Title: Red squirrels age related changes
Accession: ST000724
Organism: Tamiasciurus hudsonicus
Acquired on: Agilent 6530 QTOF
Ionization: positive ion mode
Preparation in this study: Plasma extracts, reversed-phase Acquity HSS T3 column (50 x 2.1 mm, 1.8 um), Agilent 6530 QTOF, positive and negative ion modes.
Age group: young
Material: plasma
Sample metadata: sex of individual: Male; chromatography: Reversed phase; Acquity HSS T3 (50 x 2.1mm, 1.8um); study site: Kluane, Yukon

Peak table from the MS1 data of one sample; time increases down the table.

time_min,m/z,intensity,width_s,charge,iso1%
22.96,542.325,1.5e4,4,-,-
22.96,544.342,1.5e4,5,-,-
22.96,471.352,1.3e4,3,-,-
22.96,836.551,1.2e4,4,1,52
22.96,467.207,1.2e4,4,1,24
22.96,367.217,1.1e4,5,-,-
22.96,625.443,9.6e3,5,-,-
22.96,719.570,8.2e3,3,1,54
22.96,267.268,8.1e3,3,-,-
22.96,265.252,8.0e3,3,-,-
22.96,410.213,8.0e3,4,-,-
22.96,451.241,7.6e3,4,-,-
22.96,305.244,7.4e3,4,-,-
22.96,856.567,6.6e3,4,1,53
22.96,363.246,6.6e3,2,-,-
22.96,854.551,6.5e3,4,1,47
22.96,832.562,5.9e3,4,1,60
22.96,432.195,5.9e3,5,1,42
22.96,545.360,5.8e3,4,-,-
22.96,565.509,5.4e3,3,-,-
22.96,521.362,5.3e3,5,-,-
22.96,507.368,5.2e3,4,-,-
22.96,595.437,5.2e3,11,1,47
22.96,167.071,5.1e3,3,-,-
22.96,407.318,5.1e3,4,-,-
22.96,808.575,4.7e3,5,1,53
22.96,541.382,4.5e3,6,-,-
22.96,923.687,4.3e3,4,1,68
22.96,780.549,4.2e3,4,1,47
22.96,810.556,4.1e3,5,-,-
22.96,585.418,3.9e3,3,-,-
22.96,637.450,3.8e3,7,-,-
22.96,600.423,3.8e3,4,-,-
22.96,480.348,3.8e3,5,-,-
22.96,317.247,3.7e3,2,-,-
22.96,687.491,3.5e3,5,1,71
22.96,846.567,3.2e3,4,1,52
22.96,804.548,3.2e3,5,1,60
22.96,735.516,3.0e3,3,-,-
22.96,367.319,2.9e3,4,-,-
22.96,659.457,2.9e3,10,1,61
22.96,782.559,2.9e3,5,-,-
22.96,665.450,2.8e3,4,-,-
22.96,941.638,2.8e3,3,-,-
22.96,840.563,2.8e3,2,-,-
22.96,678.478,2.8e3,4,-,-
22.97,597.448,1.2e4,5,1,47
22.97,828.537,1.1e4,4,1,51
22.97,790.557,7.7e3,3,1,63
22.97,559.412,7.7e3,3,-,-
22.97,806.559,7.2e3,3,1,52
22.97,383.309,6.6e3,3,-,-
22.97,741.547,6.5e3,3,-,-
22.97,515.385,5.5e3,2,-,-
22.97,683.451,5.0e3,4,1,50
22.97,427.337,4.6e3,3,-,-
22.97,393.301,4.6e3,5,-,-
22.97,442.242,4.2e3,4,-,-
22.97,623.421,4.2e3,4,-,-
22.97,567.405,4.1e3,3,-,-
22.97,641.431,4.0e3,7,-,-
22.97,482.355,4.0e3,3,-,-
22.97,714.478,3.6e3,3,-,-
22.97,715.477,2.9e3,3,-,-
22.98,647.564,1.3e4,3,-,-
22.98,558.408,6.6e3,3,-,-
22.98,648.558,6.3e3,3,-,-
22.98,872.598,6.0e3,2,-,-
22.98,384.206,5.7e3,6,-,-
22.98,880.567,3.7e3,5,1,67
22.98,623.431,3.3e3,4,-,-
22.98,894.565,3.2e3,4,1,67
22.98,873.589,2.9e3,4,-,-
22.98,892.569,2.8e3,4,1,57
22.98,869.558,2.7e3,4,-,-
22.99,834.529,1.2e4,2,1,50
22.99,436.805,1.0e4,3,1,19
22.99,295.679,7.8e3,3,-,-
22.99,632.347,7.0e3,2,-,-
22.99,588.411,6.5e3,5,-,-
22.99,882.580,4.4e3,3,1,69
22.99,644.424,3.7e3,4,-,-
23.00,517.359,5.3e3,2,-,-
23.00,389.202,3.3e3,7,-,-
23.00,371.223,2.9e3,3,-,-
23.01,312.222,7.2e3,3,2,53
23.01,243.211,6.9e3,3,-,-
23.01,349.274,4.0e3,5,-,-
23.01,797.355,3.5e3,3,-,-
23.01,57.070,3.0e3,7,-,-
23.01,181.121,2.7e3,3,-,-
23.03,578.421,9.8e3,3,-,-
23.03,605.311,9.2e3,3,-,-
23.03,377.303,4.7e3,6,-,-
23.04,600.404,5.3e3,3,-,-
23.05,439.319,1.0e4,3,1,31
23.05,467.241,9.3e3,2,1,36
23.05,409.239,1.5e4,3,1,31
23.05,309.212,7.0e3,3,-,-
23.05,423.308,6.0e3,4,1,29
23.05,591.456,3.7e3,6,1,45
23.06,313.275,1.9e4,3,1,22
23.06,358.314,6.4e3,3,-,-
23.06,451.372,3.6e3,3,-,-
23.07,347.228,1.8e4,3,1,26
23.07,353.245,8.7e3,2,-,-
23.07,390.224,6.5e3,3,-,-
23.07,174.117,5.1e3,3,-,-
23.07,517.385,3.8e3,3,-,-
23.07,619.293,3.7e3,31,-,-
23.07,518.339,3.7e3,4,-,-
23.07,643.288,3.1e3,27,-,-
23.07,354.244,2.9e3,3,-,-
23.08,810.531,9.1e3,4,1,48
23.08,394.232,3.7e3,3,-,-
23.08,599.459,3.3e3,8,-,-
23.08,404.205,2.7e3,3,-,-
23.09,788.547,6.9e3,5,1,46
23.09,693.459,6.4e3,4,1,45
23.09,269.248,5.4e3,3,-,-
23.09,523.375,5.3e3,14,-,-
23.09,395.227,3.0e3,7,-,-
23.10,671.574,1.4e4,7,1,55
23.10,421.331,6.4e3,3,-,-
23.10,116.986,4.9e3,12,-,-
23.10,101.965,6.7e3,11,-,-
23.10,188.979,2.9e3,11,-,-
23.11,338.341,7.5e3,3,1,25
23.11,494.361,3.1e3,4,-,-
23.12,381.223,4.6e3,4,-,-
23.13,436.343,1.8e4,3,1,32
23.13,361.295,1.5e4,3,-,-
23.13,149.023,7.5e3,3,-,-
23.13,311.236,6.8e3,3,-,-
23.13,362.236,5.8e3,3,-,-
23.13,113.133,3.9e3,3,-,-
23.13,279.161,3.7e3,3,-,-
23.13,588.400,3.6e3,3,-,-
23.13,422.329,3.3e3,4,-,-
23.14,74.097,1.2e4,3,-,-
23.14,566.419,1.0e4,4,1,37
23.14,464.373,6.1e3,3,-,-
23.14,493.211,5.2e3,3,-,-
23.14,429.244,3.5e3,3,-,-
23.14,573.440,3.2e3,13,-,-
23.15,475.238,4.0e3,4,-,-
23.15,416.373,1.7e4,3,1,29
23.15,71.086,6.3e3,4,-,-
23.15,225.649,3.7e3,3,-,-
23.16,364.262,1.4e4,3,2,45
23.16,259.191,1.2e4,3,1,15
23.16,402.357,6.5e3,3,1,34
23.16,473.243,6.4e3,3,-,-
23.16,129.054,6.0e3,3,-,-
23.16,377.322,5.6e3,3,1,28
23.16,455.270,5.5e3,3,-,-
23.16,409.274,5.4e3,4,-,-
23.16,498.265,5.3e3,4,-,-
23.16,388.340,4.3e3,3,-,-
23.16,147.067,4.1e3,3,-,-
23.16,57.070,3.9e3,4,-,-
23.16,356.138,3.4e3,3,-,-
23.17,269.227,6.3e3,2,-,-
23.17,235.169,6.0e3,4,-,-
23.17,814.559,5.2e3,10,1,56
23.17,181.119,4.5e3,3,-,-
23.17,137.132,3.4e3,3,-,-
23.20,485.361,1.1e4,3,1,36
23.20,538.418,8.3e3,3,-,-
23.20,401.342,6.5e3,3,-,-
23.20,592.435,2.8e3,3,-,-
23.20,580.434,1.6e4,3,1,37
23.20,369.351,1.4e4,6,1,30
23.20,461.867,3.9e3,2,-,-
23.20,579.294,3.6e3,8,1,40
23.20,463.374,3.3e3,4,-,-
23.20,385.343,3.1e3,3,-,-
23.20,293.245,2.9e3,3,-,-
23.21,245.227,1.1e4,3,-,-
23.21,367.335,6.5e3,2,1,35
23.21,199.169,3.9e3,3,-,-
23.21,185.151,3.7e3,3,-,-
23.21,171.136,2.8e3,3,-,-
23.21,157.121,2.7e3,3,-,-
23.22,617.473,1.2e4,5,1,47
23.23,309.245,1.0e4,3,-,-
23.23,380.228,8.3e3,4,-,-
23.23,615.457,7.7e3,4,-,-
23.23,501.358,7.1e3,3,1,45
23.23,602.424,4.3e3,3,1,45
23.23,834.582,3.1e3,3,1,49
23.24,607.497,1.4e4,4,1,48
23.24,840.573,1.2e4,3,1,50
23.24,672.571,9.5e3,4,-,-
23.24,812.544,8.3e3,3,1,47
23.24,836.544,8.2e3,5,1,48
23.24,421.255,8.1e3,5,1,30
23.24,546.358,7.3e3,3,-,-
23.24,597.448,6.5e3,5,1,37
23.24,444.256,6.3e3,4,-,-
